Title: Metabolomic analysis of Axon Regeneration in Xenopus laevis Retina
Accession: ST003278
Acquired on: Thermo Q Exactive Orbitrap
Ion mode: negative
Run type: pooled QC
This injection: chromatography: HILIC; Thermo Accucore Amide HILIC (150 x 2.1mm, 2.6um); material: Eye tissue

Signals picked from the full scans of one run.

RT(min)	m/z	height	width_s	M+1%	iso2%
3.96	139.0011	2.1e4	4	-	-
3.96	248.9607	1.8e4	5	-	-
3.96	114.0163	1.6e4	13	-	-
3.96	126.8801	1.4e4	3	-	-
3.96	284.0812	1.2e4	13	-	-
3.96	182.9880	1.1e4	13	-	-
3.96	172.0787	1.0e4	5	-	-
3.96	128.8772	8.8e3	3	-	-
3.96	117.0183	8.6e3	26	-	-
3.96	129.9748	8.4e3	7	-	-
3.96	263.1153	8.3e3	6	-	-
3.96	130.9557	8.2e3	17	-	-
3.96	300.0316	7.5e3	5	-	-
3.96	218.0878	7.3e3	9	-	-
3.96	191.8547	6.9e3	7	-	-
3.96	325.1077	5.5e3	9	-	-
3.96	309.0669	5.1e3	6	-	-
3.96	131.0353	4.2e3	13	-	-
3.96	302.0918	4.2e3	14	-	-
3.97	198.8080	2.4e4	5	-	-
3.97	538.3158	8.6e3	20	-	-
3.99	105.0182	6.1e4	4	-	-
3.99	91.0041	5.1e4	5	-	-
3.99	91.0046	1.6e4	4	-	-
3.99	92.0066	1.5e4	4	-	-
3.99	90.9794	1.1e4	5	-	-
3.99	102.9557	1.0e4	7	-	-
3.99	91.0127	7.6e3	3	-	-
3.99	87.0075	7.3e3	6	-	-
3.99	90.9952	7.2e3	8	-	-
4.01	112.9827	6.5e3	6	-	-
4.02	155.8734	6.4e4	9	-	-
4.02	135.9701	3.4e4	12	-	-
4.02	173.0937	1.1e4	16	-	-
4.02	172.1114	9.6e3	7	-	-
4.02	172.1000	8.8e3	3	-	-
4.02	172.0735	6.9e3	3	-	-
4.02	257.0469	5.1e3	12	-	-
4.04	200.8050	4.2e4	4	-	-
4.04	172.0842	3.6e4	5	-	-
4.04	208.9341	8.7e3	5	-	-
4.04	158.0716	5.1e3	6	-	-
4.04	162.8344	4.6e3	7	-	-
4.08	161.8416	4.7e4	6	-	-
4.08	260.1408	3.9e4	17	15	-
4.08	107.9927	2.5e4	18	-	-
4.08	197.8004	1.8e4	8	-	-
4.08	208.0588	6.8e3	8	-	-
4.08	604.2998	6.6e3	5	-	-
4.08	87.7252	5.7e3	10	-	-
4.08	192.0332	4.7e3	17	-	-
4.08	161.0714	4.1e3	6	-	-
4.11	159.8444	6.3e4	5	-	-
4.11	138.8592	5.8e4	10	-	-
4.11	186.0183	3.1e4	7	-	-
4.11	180.9725	2.8e4	4	-	-
4.11	215.1381	2.7e4	18	-	-
4.11	129.9935	1.8e4	7	-	-
4.11	136.9089	1.3e4	5	-	-
4.11	188.0153	1.1e4	12	-	-
4.11	251.1152	8.1e3	6	-	-
4.11	172.1478	6.6e3	16	-	-
4.11	164.1016	6.4e3	10	-	-
4.11	118.0135	6.3e3	12	-	-
4.11	243.7551	5.4e3	18	-	-
4.13	197.8025	7.7e4	8	-	-
4.13	180.8991	6.6e4	5	-	-
4.13	172.8672	6.1e4	4	-	-
4.13	195.8057	4.9e4	8	-	-
4.13	189.9311	4.3e4	4	-	-
4.13	202.8021	4.1e4	5	-	-
4.13	128.9586	4.0e4	9	-	-
4.13	382.1638	3.9e4	6	-	-
4.13	199.8090	3.8e4	16	-	-
4.13	203.8441	3.7e4	5	-	-
4.13	179.9022	3.2e4	5	-	-
4.13	223.8493	3.1e4	6	-	-
4.13	199.7994	3.1e4	14	-	-
4.13	137.0082	2.8e4	6	-	-
4.13	165.8358	2.8e4	5	-	-
4.13	102.9557	2.7e4	7	-	-
4.13	161.8491	2.7e4	5	-	-
4.13	201.1223	2.6e4	24	-	-
4.13	182.8962	2.2e4	4	-	-
4.13	248.9606	2.0e4	5	-	-
4.13	253.8270	1.9e4	6	-	-
4.13	162.8417	1.8e4	7	-	-
4.13	219.0906	1.7e4	8	-	-
4.13	135.0749	1.7e4	17	-	-
4.13	602.3026	1.7e4	22	54	-
4.13	199.7977	1.6e4	17	-	-
4.13	556.3179	1.4e4	4	-	-
4.13	297.8694	1.4e4	10	-	-
4.13	128.8770	1.2e4	6	-	-
4.13	267.9532	1.2e4	6	-	-
4.13	88.0028	1.2e4	7	-	-
4.13	293.0896	1.1e4	22	-	-
4.13	131.9904	1.1e4	7	-	-
4.13	89.0232	1.1e4	14	-	-
4.13	164.8384	1.1e4	5	-	-
4.13	118.0036	1.0e4	5	-	-
4.13	126.9793	1.0e4	5	-	-
4.13	87.7205	9.4e3	6	-	-
4.13	303.0506	8.3e3	13	-	-
4.13	107.9847	8.0e3	6	-	-
4.13	87.0075	7.5e3	13	-	-
4.13	530.3022	6.1e3	15	-	-
4.13	528.2867	5.9e3	16	-	-
4.13	133.0398	5.9e3	10	-	-
4.13	84.0078	5.8e3	8	-	-
4.13	87.7183	4.7e3	8	-	-
4.13	302.0287	4.6e3	21	-	-
4.15	87.7191	8.4e3	5	-	-
4.20	92.9269	4.1e4	4	-	-
4.20	94.9239	2.3e4	9	-	-
4.20	91.0119	1.5e4	10	-	-
4.20	91.0254	1.4e4	8	-	-
4.20	208.0694	1.3e4	7	-	-
4.20	118.0000	1.0e4	7	-	-
4.20	91.0073	9.7e3	13	-	-
4.20	172.0938	9.7e3	10	-	-
4.20	197.7781	9.2e3	10	-	-
4.20	75.0075	9.0e3	14	-	-
4.20	91.0111	8.6e3	10	-	-
4.20	138.9201	8.2e3	9	-	-
4.20	195.7829	7.5e3	12	-	-
4.20	293.1148	5.7e3	8	-	-
4.23	144.9909	4.3e4	22	-	-
4.23	156.0560	3.0e4	4	-	-
4.23	228.9940	2.3e4	4	-	-
4.23	179.8398	2.3e4	7	-	-
4.23	217.8654	1.9e4	6	-	-
4.23	218.8170	1.2e4	6	-	-
4.23	503.7177	6.4e3	7	-	-
4.23	309.9585	5.8e3	13	-	-
4.23	879.1756	4.5e3	8	-	-
4.23	87.7277	4.2e3	12	-	-
4.25	236.0960	6.8e4	6	-	-
4.25	199.7999	6.6e4	5	-	-
4.25	383.1576	6.5e4	6	27	-
4.25	125.8993	6.5e4	6	-	-
4.25	172.8673	5.9e4	6	-	-
4.25	138.8593	5.8e4	3	-	-
4.25	189.9311	4.7e4	4	-	-
4.25	203.8441	4.5e4	5	-	-
4.25	125.8981	4.4e4	6	-	-
4.25	223.8494	4.4e4	6	-	-
4.25	209.0615	4.1e4	5	-	-
4.25	161.8491	4.0e4	5	-	-
4.25	232.1091	3.7e4	6	15	-
4.25	163.8463	3.3e4	6	-	-
4.25	187.1066	3.0e4	6	-	-
4.25	181.8367	3.0e4	9	-	-
4.25	215.1380	2.9e4	3	-	-
4.25	215.8683	2.8e4	6	-	-
4.25	211.8307	2.5e4	5	-	-
4.25	146.9378	2.4e4	6	-	-
4.25	258.8194	2.3e4	7	-	-
4.25	423.2077	2.3e4	4	-	-
4.25	127.8964	2.2e4	6	-	-
4.25	386.0750	2.1e4	6	-	-
4.25	157.8623	2.1e4	5	-	-
4.25	256.8222	2.1e4	6	-	-
4.25	307.9610	2.0e4	5	-	-
4.25	126.8800	2.0e4	6	-	-
4.25	336.0782	1.8e4	6	-	-
4.25	108.9009	1.8e4	8	-	-
4.25	180.9725	1.7e4	6	-	-
4.25	139.0010	1.7e4	4	-	-
4.25	166.0172	1.7e4	12	-	-
4.25	305.9636	1.6e4	6	-	-
4.25	300.0970	1.6e4	7	-	-
4.25	127.8691	1.5e4	5	-	-
4.25	125.8720	1.5e4	6	-	-
4.25	241.7579	1.4e4	7	-	-
4.25	299.8665	1.3e4	6	-	-
4.25	164.9267	1.3e4	5	-	-
4.25	287.1519	1.3e4	7	-	-
4.25	594.3224	1.2e4	8	-	-
4.25	183.8340	1.2e4	13	-	-
4.25	265.8514	1.2e4	5	-	-
4.25	220.8141	1.2e4	9	-	-
4.25	131.0353	9.6e3	3	-	-
4.25	199.7761	9.5e3	6	-	-
4.25	223.0836	8.5e3	10	-	-
4.25	87.7269	8.2e3	4	-	-
4.25	991.5144	7.6e3	8	-	-
4.25	87.7226	7.4e3	6	-	-
4.25	87.7218	7.2e3	19	-	-
4.25	220.1000	7.1e3	28	-	-
4.25	148.9490	7.1e3	8	-	-
4.25	288.0879	7.1e3	6	-	-
4.25	87.7233	6.3e3	13	-	-
4.25	260.8163	6.0e3	9	-	-
4.25	154.8977	5.4e3	7	-	-
4.25	178.9037	5.2e3	9	-	-
4.25	117.0196	4.5e3	10	-	-
4.30	83.9740	4.2e3	10	-	-
4.32	223.8493	7.2e4	4	-	-
4.32	177.8442	5.7e4	4	-	-
4.32	161.8491	5.4e4	3	-	-
4.32	179.8415	5.4e4	4	-	-
4.32	163.8462	4.5e4	4	-	-
4.32	174.0451	4.3e4	4	-	-
4.32	203.8440	4.3e4	4	-	-
4.32	157.8623	3.2e4	4	-	-
4.32	165.8358	3.0e4	4	-	-
4.32	180.9725	2.7e4	4	-	-
4.32	211.8306	2.7e4	4	-	-
4.32	137.0082	2.4e4	4	-	-
4.32	248.9606	2.3e4	9	-	-
4.32	176.0422	2.1e4	4	-	-
4.32	156.0559	2.1e4	3	-	-
4.32	184.0742	1.7e4	4	-	-
4.32	258.8191	1.7e4	4	-	-
4.32	165.8434	1.7e4	12	-	-
4.32	164.8387	1.5e4	4	-	-
4.32	126.8800	1.4e4	4	-	-
4.32	125.8720	1.4e4	4	-	-
4.32	208.8369	1.3e4	4	-	-
4.32	164.9266	1.2e4	5	-	-
4.32	181.8384	1.2e4	5	-	-
4.32	189.8575	1.0e4	4	-	-
4.32	128.9982	7.2e3	8	-	-
4.32	188.9327	7.1e3	8	-	-
4.32	197.7870	6.2e3	3	-	-
4.41	161.8492	7.8e4	4	-	-
4.41	172.0913	7.8e4	4	-	-
4.41	568.2687	7.1e4	25	29	-
4.41	105.0182	7.1e4	4	-	-
4.41	187.8607	6.8e4	5	-	-
4.41	163.8464	6.7e4	4	-	-
4.41	148.0066	6.6e4	4	-	-
4.41	156.0561	6.3e4	4	-	-
4.41	179.9023	6.1e4	4	-	-
4.41	165.0005	6.0e4	4	-	-
4.41	165.8359	6.0e4	4	-	-
4.41	176.0423	5.7e4	4	-	-
4.41	194.1031	5.5e4	4	-	-
4.41	182.8963	5.5e4	4	-	-
4.41	497.7271	5.1e4	4	-	-
4.41	126.8801	5.1e4	4	-	-
4.41	209.0615	4.9e4	4	-	-
4.41	499.7239	4.9e4	4	-	-
4.41	135.9702	4.7e4	4	-	-
4.41	128.8772	4.7e4	7	-	-
4.41	215.8684	4.7e4	4	-	-
4.41	252.1089	4.6e4	4	-	-
4.41	68.9945	4.5e4	4	-	-
4.41	171.8705	4.3e4	4	-	-
4.41	441.6819	4.3e4	6	-	-
4.41	184.0742	4.2e4	4	-	-
4.41	211.8308	4.2e4	4	-	-
4.41	231.9318	4.2e4	4	-	-
4.41	221.8006	4.2e4	5	-	-
4.41	146.9379	4.2e4	4	-	-
4.41	224.0773	4.2e4	4	-	-
4.41	386.0752	4.0e4	4	-	-
4.41	232.1092	3.9e4	4	-	-
4.41	246.1250	3.8e4	4	-	-
4.41	174.9555	3.8e4	4	-	-
4.41	181.8369	3.7e4	4	-	-
4.41	501.7213	3.7e4	4	-	-
4.41	127.8964	3.7e4	4	-	-
4.41	217.8654	3.5e4	6	-	-
4.41	223.7986	3.5e4	4	-	-
4.41	179.8399	3.4e4	4	-	-
4.41	261.8137	3.2e4	4	-	-
4.41	172.0924	3.1e4	4	-	-
4.41	157.8624	3.1e4	5	-	-
4.41	423.2077	3.1e4	4	-	-
4.41	305.9638	3.0e4	4	-	-
4.41	180.9726	3.0e4	4	-	-
4.41	253.8272	2.9e4	4	-	-
4.41	391.1897	2.8e4	4	-	-
4.41	126.9350	2.7e4	4	-	-
4.41	157.8720	2.7e4	4	-	-
4.41	139.0012	2.7e4	4	-	-
4.41	157.8705	2.6e4	4	-	-
4.41	204.9438	2.5e4	4	-	-
4.41	174.8644	2.5e4	5	-	-
4.41	314.1127	2.4e4	4	-	-
4.41	150.0414	2.4e4	4	-	-
4.41	228.9941	2.4e4	4	-	-
4.41	256.8221	2.4e4	4	-	-
4.41	218.8170	2.3e4	4	-	-
4.41	206.8403	2.3e4	6	-	-
4.41	258.8195	2.3e4	4	-	-
4.41	220.8143	2.3e4	4	-	-
4.41	181.8386	2.3e4	6	-	-
4.41	336.0784	2.3e4	4	-	-
4.41	127.8690	2.2e4	6	-	-
4.41	164.9268	2.2e4	6	-	-
4.41	299.8667	2.2e4	4	-	-
4.41	114.0164	2.2e4	4	-	-
4.41	125.8721	2.2e4	5	-	-
4.41	217.8599	2.1e4	12	-	-
4.41	188.9329	2.1e4	4	-	-
4.41	181.8994	2.0e4	5	-	-
4.41	186.8831	1.8e4	12	-	-
4.41	164.8384	1.8e4	4	-	-
4.41	395.1761	1.7e4	6	-	-
4.41	183.8341	1.5e4	8	-	-
4.41	409.1918	1.5e4	13	-	-
4.41	265.1483	1.5e4	4	-	-
4.41	192.9286	1.5e4	4	-	-
4.41	118.0037	1.4e4	4	-	-
4.41	368.0844	1.4e4	13	-	-
4.41	225.8973	1.4e4	5	-	-
4.41	118.9298	1.3e4	6	-	-
4.41	231.0711	1.3e4	4	-	-
4.41	121.0034	1.2e4	6	-	-
4.41	129.0548	1.2e4	5	-	-
4.41	172.1084	1.2e4	7	-	-
4.41	211.0585	1.1e4	10	-	-
4.41	145.0498	1.0e4	7	-	-
4.41	293.1763	1.0e4	10	-	-
4.41	110.9990	9.9e3	5	-	-
4.41	124.9904	9.7e3	13	-	-
4.41	318.0877	9.7e3	4	-	-
4.41	329.1529	9.5e3	13	-	-
4.41	270.0653	9.3e3	12	-	-
4.41	166.0172	9.2e3	10	-	-
4.41	87.7230	9.1e3	5	-	-
4.41	87.7260	8.3e3	13	-	-
4.41	135.9120	8.2e3	13	-	-
4.41	277.1308	8.0e3	10	-	-
4.48	105.0181	5.9e4	4	-	-
4.50	441.6816	7.4e4	4	-	-
4.50	383.1575	6.9e4	7	25	-
4.50	189.9310	6.8e4	5	-	-
4.50	125.8981	6.8e4	5	-	-
4.50	189.8576	6.8e4	8	-	-
4.50	172.0833	6.2e4	13	-	-
4.50	439.6846	5.8e4	4	-	-
4.50	182.8961	5.5e4	4	-	-
4.50	172.0838	5.4e4	16	-	-
4.50	126.8800	5.3e4	4	-	-
4.50	169.8733	4.7e4	5	-	-
4.50	165.0004	4.2e4	5	-	-
4.50	223.8492	4.1e4	5	-	-
4.50	221.8003	4.1e4	4	-	-
4.50	128.9586	4.1e4	4	-	-
4.50	443.6786	3.9e4	4	-	-
4.50	223.7981	3.6e4	6	-	-
4.50	437.6876	3.5e4	7	-	-
4.50	163.8462	3.4e4	4	-	-
4.50	135.9700	3.4e4	5	-	-
4.50	305.9635	3.3e4	5	-	-
4.50	260.1406	3.3e4	5	-	-
4.50	391.1892	3.2e4	5	-	-
4.50	501.7205	3.2e4	5	-	-
4.50	146.9377	3.2e4	5	-	-
4.50	157.8716	2.9e4	3	-	-
4.50	180.9724	2.9e4	4	-	-
4.50	232.1090	2.9e4	5	-	-
4.50	128.8770	2.9e4	7	-	-
4.50	156.0558	2.9e4	4	-	-
4.50	386.0750	2.8e4	6	-	-
4.50	204.9435	2.7e4	6	-	-
4.50	102.9556	2.6e4	5	-	-
4.50	235.9260	2.5e4	6	-	-
4.50	469.7129	2.5e4	3	-	-
4.50	300.0970	2.4e4	6	-	-
4.50	201.1223	2.4e4	5	-	-
4.50	345.1838	2.4e4	12	-	-
4.50	92.9268	2.3e4	9	-	-
4.50	174.8641	2.1e4	4	-	-
4.50	225.7956	2.0e4	6	-	-
4.50	184.8859	2.0e4	5	-	-
4.50	107.9927	2.0e4	17	-	-
4.50	211.8305	2.0e4	5	-	-
4.50	307.9611	1.9e4	9	-	-
4.50	231.9316	1.9e4	5	-	-
4.50	261.8131	1.7e4	7	-	-
4.50	467.7158	1.7e4	6	-	-
4.50	135.0748	1.7e4	7	-	-
4.50	172.0809	1.6e4	7	-	-
4.50	594.3224	1.6e4	6	-	-
4.50	336.0782	1.6e4	6	-	-
4.50	418.0813	1.5e4	10	-	-
4.50	415.6474	1.5e4	12	-	-
4.50	192.9284	1.4e4	4	-	-
4.50	168.8748	1.4e4	5	-	-
4.50	159.8687	1.4e4	13	-	-
4.50	150.0413	1.3e4	5	-	-
4.50	197.7794	1.3e4	28	-	-
4.50	188.9326	1.3e4	4	-	-
4.50	145.9409	1.3e4	12	-	-
4.50	287.0781	1.2e4	5	-	-
4.50	238.8581	1.2e4	3	-	-
4.50	194.9149	1.2e4	12	-	-
4.50	197.8363	1.2e4	6	-	-
4.50	293.0895	1.1e4	13	-	-
4.50	352.0729	1.1e4	10	-	-
4.50	299.8663	1.1e4	7	-	-
4.50	284.0810	1.1e4	7	-	-
4.50	172.0641	1.1e4	4	-	-
4.50	239.7604	1.0e4	12	-	-
4.50	300.0313	1.0e4	8	-	-
